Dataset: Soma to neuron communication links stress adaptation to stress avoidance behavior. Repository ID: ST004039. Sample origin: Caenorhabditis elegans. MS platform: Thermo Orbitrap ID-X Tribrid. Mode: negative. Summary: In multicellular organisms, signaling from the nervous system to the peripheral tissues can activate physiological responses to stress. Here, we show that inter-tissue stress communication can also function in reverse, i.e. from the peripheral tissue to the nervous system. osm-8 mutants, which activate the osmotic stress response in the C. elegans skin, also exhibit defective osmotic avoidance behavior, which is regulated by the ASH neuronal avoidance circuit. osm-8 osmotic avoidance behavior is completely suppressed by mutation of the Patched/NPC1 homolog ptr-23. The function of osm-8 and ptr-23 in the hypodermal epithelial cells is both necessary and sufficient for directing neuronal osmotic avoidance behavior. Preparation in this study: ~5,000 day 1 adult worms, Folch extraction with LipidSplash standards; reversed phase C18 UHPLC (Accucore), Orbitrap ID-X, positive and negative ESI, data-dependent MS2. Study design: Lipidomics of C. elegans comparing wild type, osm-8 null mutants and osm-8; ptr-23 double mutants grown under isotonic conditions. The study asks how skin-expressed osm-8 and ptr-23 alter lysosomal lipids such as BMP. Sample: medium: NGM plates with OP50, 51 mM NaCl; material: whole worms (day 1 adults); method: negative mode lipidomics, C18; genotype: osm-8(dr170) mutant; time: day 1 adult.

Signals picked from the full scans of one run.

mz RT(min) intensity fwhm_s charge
441.2028 3.28 5.9e5 8 1
381.1407 3.28 4.9e5 11 1
669.4085 3.31 3.6e5 9 1
299.2015 3.33 8.0e5 11 1
678.3980 3.41 3.8e5 12 1
478.2935 3.43 4.7e6 6 1
485.3374 3.43 4.2e6 6 1
506.2883 3.46 2.0e6 6 1
475.3272 3.48 3.7e6 9 1
421.1536 3.48 5.7e5 14 1
504.3091 3.48 4.2e5 6 -
251.2014 3.51 5.4e5 9 1
568.3616 3.51 5.1e5 8 1
339.2900 3.54 6.0e5 44 -
509.1700 3.54 4.8e5 9 1
327.2539 3.56 2.8e5 32 -
451.2006 3.59 3.5e5 8 -
391.1793 3.59 3.1e5 8 -
301.2172 3.61 4.9e7 8 1
383.2200 3.61 1.4e6 9 1
257.2273 3.61 1.2e6 9 1
603.4417 3.61 3.2e5 6 -
466.2935 3.64 2.2e6 8 1
404.3013 3.64 1.3e6 6 1
312.2542 3.64 8.0e5 8 1
473.2828 3.64 3.9e5 32 -
369.3006 3.64 3.1e5 41 1
344.2802 3.64 3.0e5 8 -
748.4396 3.66 3.0e5 8 1
297.2434 3.69 1.1e6 96 1
299.2590 3.71 7.5e5 11 1
289.2172 3.71 4.3e5 8 1
695.3112 3.74 9.1e6 6 1
698.2860 3.74 4.2e5 8 1
411.3475 3.74 3.3e5 35 -
517.3380 3.74 3.2e5 6 -
277.2172 3.76 5.1e6 9 1
299.0262 3.76 2.7e5 8 -
341.2694 3.79 6.0e6 8 1
594.3774 3.79 2.2e6 6 1
265.2171 3.84 5.5e5 11 1
692.4137 3.84 4.8e5 11 1
369.2431 3.87 5.7e5 8 1
441.1074 3.89 7.6e5 12 1
492.3092 3.92 1.5e6 6 1
381.3370 3.92 6.5e5 53 1
303.2328 3.94 7.7e6 8 1
509.1700 3.94 5.0e5 8 1
461.3116 3.99 3.0e5 11 1
253.2171 4.02 3.2e6 8 1
501.1285 4.02 2.8e5 18 -
435.1512 4.07 4.3e5 9 1
291.2328 4.07 4.0e5 8 -
401.2905 4.07 3.4e5 14 1
666.3984 4.07 3.0e5 6 1
375.1845 4.10 5.3e6 11 1
489.3429 4.10 1.9e6 8 1
376.1839 4.10 5.0e5 11 1
480.3092 4.12 3.5e6 6 1
279.2329 4.25 1.3e7 8 1
361.2357 4.25 3.8e5 8 -
389.2905 4.27 1.8e6 8 1
478.3300 4.30 6.9e5 6 1
422.3502 4.37 3.6e6 8 1
415.3062 4.37 6.6e5 9 1
503.2139 4.42 8.0e5 9 1
359.1532 4.42 4.2e5 8 -
305.2486 4.50 7.0e6 6 1
464.3144 4.50 2.9e6 8 1
396.2177 4.50 2.4e6 8 1
367.2275 4.55 3.7e5 8 -
466.3300 4.58 3.0e6 6 1
494.3249 4.58 3.1e5 6 1
267.2329 4.60 1.4e7 6 1
349.2357 4.60 4.2e5 8 -
351.2326 4.63 2.3e6 8 1
449.2032 4.63 5.0e5 9 1
313.0784 4.65 3.4e5 9 -
943.3730 4.68 4.0e5 6 1
293.2485 4.70 3.1e5 11 1
423.3840 4.73 4.9e5 50 -
337.2359 4.86 4.1e6 8 1
255.2241 4.86 1.6e6 8 -
495.1725 4.86 8.2e5 15 -
273.0979 4.86 5.2e5 15 -
345.1551 4.86 4.3e5 50 1
329.1605 4.86 3.9e5 21 1
533.4547 4.86 3.9e5 8 -
389.1814 4.86 3.9e5 15 1
287.1136 4.86 3.8e5 14 -
359.1709 4.86 3.4e5 18 1
255.2217 4.86 3.4e5 11 -
417.2126 4.86 3.3e5 14 -
299.1498 4.86 3.0e5 944 -
255.2329 4.88 2.2e8 8 1
511.4728 4.88 2.0e6 6 1
273.1342 4.88 6.6e5 18 1
271.1186 4.88 5.8e5 38 -
419.2388 4.88 5.8e5 8 1
373.1864 4.88 4.3e5 56 -
433.1126 4.88 3.7e5 8 -
431.2284 4.88 3.3e5 23 1
299.1135 4.88 3.2e5 11 -
407.1921 4.88 3.1e5 9 -
375.2022 4.88 2.8e5 12 -
255.2260 4.91 1.0e6 9 -
281.2585 4.96 2.7e5 6 -
281.2486 4.98 3.6e7 8 1
363.2513 4.98 1.1e6 8 1
508.3405 5.11 6.0e5 6 -
307.2641 5.21 1.0e6 8 1
269.2485 5.31 4.0e6 9 1
417.3219 5.36 1.7e7 8 1
393.2773 5.36 4.4e5 6 1
269.2485 5.52 3.4e6 8 1
295.2641 5.57 1.2e6 9 1
813.4701 5.59 1.1e6 6 1
522.3562 5.75 3.0e5 6 1
295.2642 5.82 1.4e7 8 1
377.2669 5.82 4.8e5 8 1
870.5277 5.97 2.8e5 8 1
874.5800 5.97 2.8e5 9 1
753.4491 6.00 3.6e5 6 1
443.2472 6.05 1.8e7 11 1
506.2427 6.05 4.3e5 11 1
525.2500 6.05 4.3e5 8 1
479.2236 6.05 3.4e5 11 1
858.5276 6.10 1.3e6 9 1
447.2697 6.25 7.4e5 9 1
283.2775 6.25 5.6e5 8 -
283.2641 6.28 1.7e8 8 1
365.2668 6.28 4.2e6 8 1
567.5353 6.28 2.0e6 8 1
589.5172 6.28 4.6e5 8 1
283.2536 6.30 1.1e6 9 1
309.2796 6.33 7.5e5 8 1
815.4856 6.38 3.8e5 6 1
834.5281 6.48 4.0e5 11 1
409.3683 6.48 2.9e5 8 1
884.5432 6.61 9.5e6 9 1
966.5461 6.61 4.6e5 12 1
538.4109 6.68 6.7e6 8 1
620.4138 6.68 3.9e5 6 1
791.4858 6.68 3.6e5 9 1
564.3439 6.78 5.0e6 8 1
346.1768 6.78 1.9e6 8 1
517.2658 6.78 5.3e5 9 1
845.5058 6.78 2.9e5 8 1
872.5435 6.89 3.4e5 9 1
782.4756 7.01 3.8e5 8 1
860.5432 7.06 3.7e6 9 1
942.5460 7.06 3.3e5 11 1
822.5281 7.09 3.1e5 9 1
297.2797 7.14 9.0e5 11 1
848.5433 7.22 5.1e5 11 1
563.2350 7.22 4.7e5 12 1
425.3632 7.24 1.9e6 8 1
886.5590 7.29 3.7e6 11 1
779.4859 7.29 5.4e5 8 1
968.5619 7.29 3.1e5 11 1
855.5015 7.34 2.7e5 8 1
881.5170 7.42 2.0e6 6 1
810.5281 7.45 7.0e5 9 1
409.3108 7.52 1.5e6 9 1
758.4757 7.52 3.5e5 8 1
836.5434 7.62 1.6e6 14 1
886.5589 7.67 3.9e6 9 1
968.5618 7.67 3.0e5 11 1
784.4913 7.80 3.7e5 8 1
793.5015 7.83 1.5e6 9 1
862.5587 8.03 5.6e6 12 1
944.5614 8.03 3.5e5 14 1
888.5743 8.05 4.6e5 9 1
824.5435 8.08 2.7e6 12 1
774.5280 8.11 2.8e5 15 1
337.3110 8.13 4.3e5 9 1
311.2954 8.16 4.5e6 8 1
820.5121 8.16 4.9e5 8 1
812.5437 8.18 4.2e5 14 1
869.5171 8.23 5.5e5 8 1
437.3995 8.26 7.7e5 8 1
382.3322 8.31 4.1e5 8 1
821.5886 8.31 3.3e5 8 1
888.5745 8.49 3.1e6 11 1
733.4807 8.49 3.9e5 9 1
760.4910 8.56 6.4e5 9 1
566.4422 8.59 4.0e6 8 1
895.5324 8.61 1.0e6 8 1
800.5437 8.61 6.1e5 14 1
722.4756 8.64 3.2e5 9 1
808.5123 8.71 2.8e5 11 1
838.5590 8.74 1.0e6 37 1
864.5744 8.82 1.6e6 9 1
932.5620 8.84 4.2e5 12 1
850.5588 8.87 6.4e6 9 1
747.5649 8.89 2.9e5 11 1
888.5743 8.92 4.6e5 9 1
788.5436 8.97 5.7e5 12 1
807.5169 9.07 7.2e5 8 1
786.5066 9.07 3.1e5 9 1
828.5619 9.15 8.1e5 8 1
814.5593 9.20 1.2e6 9 1
776.5435 9.20 3.0e5 12 1
883.5326 9.22 5.3e6 8 1
965.5356 9.22 3.4e5 8 1
453.3945 9.27 7.4e5 8 1
771.5170 9.30 3.8e5 9 1
325.3110 9.32 1.2e6 9 1
629.5357 9.35 5.7e5 9 1
788.5436 9.35 4.4e5 9 1
890.5901 9.37 7.4e5 8 1
826.5591 9.43 1.6e6 11 1
838.5588 9.45 1.5e6 9 1
748.4912 9.45 7.4e5 8 1
357.1915 9.48 2.8e5 675 -
864.5743 9.53 1.1e7 11 1
814.5591 9.55 4.7e5 11 -
946.5770 9.55 4.1e5 15 1
840.5745 9.65 1.8e6 20 1
740.5455 9.68 1.0e7 8 1
822.5485 9.68 3.3e5 8 1
802.5592 9.70 1.3e6 11 1
739.5393 9.70 6.2e5 9 -
852.5745 9.73 1.6e6 9 1
776.5436 9.83 3.9e5 9 1
712.4913 9.83 3.0e5 11 1
890.5901 9.91 8.2e5 14 1
724.4915 10.03 3.9e5 12 1
736.4915 10.09 3.7e6 8 1
802.5592 10.09 2.0e6 9 1
822.5278 10.09 4.8e5 9 1
840.5745 10.14 1.9e6 12 1
759.5171 10.14 7.2e5 8 1
585.3286 10.16 2.4e7 11 1
762.5069 10.16 6.5e6 9 1
648.3239 10.16 6.2e5 11 1
844.5096 10.16 3.4e5 9 1
852.5744 10.24 2.4e6 12 1
724.5141 10.24 2.8e5 9 1
861.5483 10.26 3.8e5 11 1
719.4884 10.29 1.7e6 9 1
828.5748 10.29 1.1e6 12 1
750.5068 10.29 3.6e5 12 1
700.4914 10.36 5.3e5 9 1
313.0783 10.41 3.9e5 9 -
866.5901 10.44 3.6e6 9 1
948.5930 10.44 3.0e5 11 1
738.5072 10.44 2.9e5 17 1
674.4758 10.49 5.4e5 8 1
786.5278 10.54 3.5e5 9 1
339.3264 10.59 2.2e6 8 1
790.5592 10.59 1.3e6 14 1
828.5747 10.62 4.9e6 11 1
853.5779 10.62 2.9e5 11 -
796.6524 10.64 4.6e6 11 1
712.4915 10.72 7.8e5 9 1
700.4914 10.74 8.9e5 9 1
738.5072 10.80 1.2e6 9 1
816.5749 10.82 2.4e6 9 1
773.5327 10.82 9.0e5 8 1
892.6058 10.85 3.2e5 11 1
750.5069 10.90 4.1e6 11 1
832.5100 10.90 3.3e5 11 1
726.5072 10.92 3.2e5 11 1
375.1657 10.92 2.8e5 816 -
695.4886 11.00 2.7e5 12 1
866.5903 11.02 1.6e6 11 1
700.3234 11.02 3.5e5 14 1
806.5328 11.05 2.8e5 9 1
878.5901 11.07 7.2e6 11 1
764.5226 11.10 7.6e5 9 1
960.5929 11.10 3.8e5 11 1
774.5279 11.23 3.1e5 14 1
854.5902 11.25 1.3e6 14 1
800.5436 11.25 6.4e5 9 1
750.5069 11.28 2.6e6 8 1
816.5749 11.28 1.3e6 11 1
726.5072 11.28 9.5e5 11 1
688.4915 11.30 1.4e6 18 1
776.5222 11.30 2.8e5 15 1
842.5902 11.38 5.8e6 11 1
804.5749 11.40 1.5e6 15 1
721.5042 11.40 4.2e5 15 1
924.5934 11.40 3.6e5 12 1
714.5072 11.53 1.5e6 9 1
816.5749 11.58 5.3e6 9 1
898.5775 11.61 4.0e5 11 1
738.5071 11.63 6.5e5 9 1
764.5226 11.71 1.0e6 9 1
657.5670 11.76 1.9e6 9 1
776.5225 11.76 1.1e6 9 1
854.5901 11.76 1.1e6 12 1
671.5462 11.81 2.3e6 8 1
811.6189 11.84 1.4e7 11 1
810.6125 11.86 9.2e5 11 -
866.5901 11.86 6.2e5 12 1
752.5226 11.89 5.4e5 11 1
721.5041 11.91 4.4e5 11 1
893.6220 11.91 3.7e5 15 1
353.3421 11.96 9.8e5 11 1
714.5071 11.99 1.8e6 8 1
726.5072 11.99 4.2e5 9 1
676.4916 12.01 4.0e5 9 1
868.6058 12.04 1.8e6 12 1
740.5228 12.09 3.5e6 11 1
880.6057 12.09 1.4e6 11 1
702.5071 12.12 9.4e5 18 1
582.5099 12.14 3.6e5 14 1
804.5750 12.27 7.0e5 9 1
714.5071 12.29 2.7e6 9 1
830.5905 12.37 9.6e6 12 1
912.5933 12.39 4.4e5 15 1
671.5463 12.42 1.6e6 8 1
787.5483 12.42 4.1e5 9 1
752.5226 12.50 9.6e5 9 1
313.0783 12.52 3.5e5 11 -
697.5042 12.55 4.5e5 14 1
764.5225 12.57 7.4e6 9 1
443.2471 12.57 2.8e5 14 1
709.5511 12.60 8.1e5 9 1
846.5253 12.60 4.5e5 9 1
817.6399 12.62 7.8e5 8 1
740.5229 12.70 5.6e5 11 1
880.6058 12.72 1.4e6 11 1
702.5071 12.75 5.6e5 18 1
767.5419 12.77 4.0e5 11 1
778.5382 12.80 5.3e5 9 1
814.5592 12.83 4.7e5 9 1
728.5228 12.88 2.1e6 11 1
690.5072 12.88 4.2e5 12 1
687.5774 12.93 1.4e6 9 1
367.3578 12.93 2.8e5 9 1
752.5226 12.95 4.5e5 9 1
784.5486 12.98 4.0e5 9 1
856.6058 13.06 2.6e6 11 1
702.5072 13.06 2.4e6 9 1
818.5905 13.11 1.6e6 14 1
728.5227 13.13 4.8e6 9 1
723.5198 13.13 3.9e5 15 -
775.5483 13.16 3.1e6 9 1
844.6057 13.18 6.8e6 12 1
926.6088 13.23 3.5e5 18 1
740.5228 13.31 8.2e5 9 1
690.5071 13.36 3.0e5 11 1
367.3577 13.41 1.2e6 9 1
778.5381 13.46 6.6e5 12 1
786.5642 13.46 5.2e5 11 1
495.4778 13.51 3.3e5 8 1
802.5592 13.59 3.4e5 11 1
766.5383 13.61 1.0e6 9 1
818.5906 13.61 3.0e5 11 1
776.5801 13.64 4.3e5 9 1
870.6216 13.66 6.8e5 9 1
713.2880 13.66 3.0e5 8 1
685.5042 13.74 5.1e5 11 1
726.5435 13.74 3.2e5 11 1
882.6214 13.77 1.4e6 11 1
748.5277 13.79 4.3e6 9 1
754.5382 13.82 1.4e6 9 1
716.5228 13.89 4.6e6 14 1
778.5380 13.89 6.1e5 9 1
742.5385 13.92 8.8e6 9 1
824.5412 13.92 3.9e5 11 1
832.6062 13.97 1.3e6 12 1
361.1867 13.99 9.8e5 15 1
301.1659 14.07 5.6e6 14 1
302.1652 14.07 3.7e5 14 -
844.6058 14.10 5.1e6 9 1
727.4096 14.10 5.0e5 14 1
926.6089 14.10 4.0e5 9 1
756.5540 14.20 6.6e5 9 1
766.5382 14.22 1.1e6 9 1
750.5433 14.25 1.9e6 9 1
782.5559 14.27 1.7e6 12 1
833.6377 14.27 1.6e6 14 1
716.5228 14.32 1.7e6 9 1
800.5799 14.32 4.9e5 9 1
768.5544 14.32 3.5e5 12 1
381.3734 14.32 3.4e5 9 1
685.5981 14.35 4.3e5 8 1
699.5773 14.38 5.7e6 6 1
858.6215 14.38 7.8e5 20 1
832.6062 14.38 6.9e5 12 1
774.5643 14.38 3.8e5 8 1
780.5538 14.40 6.4e5 9 1
699.5198 14.45 2.2e6 9 1
724.5278 14.48 5.5e5 8 1
712.5278 14.50 6.1e5 14 1
742.5384 14.53 4.4e6 9 1
824.5412 14.53 3.1e5 9 1
704.5227 14.55 9.7e5 9 1
758.5693 14.55 6.9e5 9 1
726.5437 14.55 3.0e5 9 1
557.4783 14.58 3.1e5 8 1
730.5385 14.60 5.8e6 9 1
786.5643 14.60 3.8e6 8 1
761.5691 14.60 1.4e6 8 1
865.6637 14.60 1.1e6 9 1
812.5412 14.60 4.4e5 9 1
742.5384 14.71 4.0e6 9 1
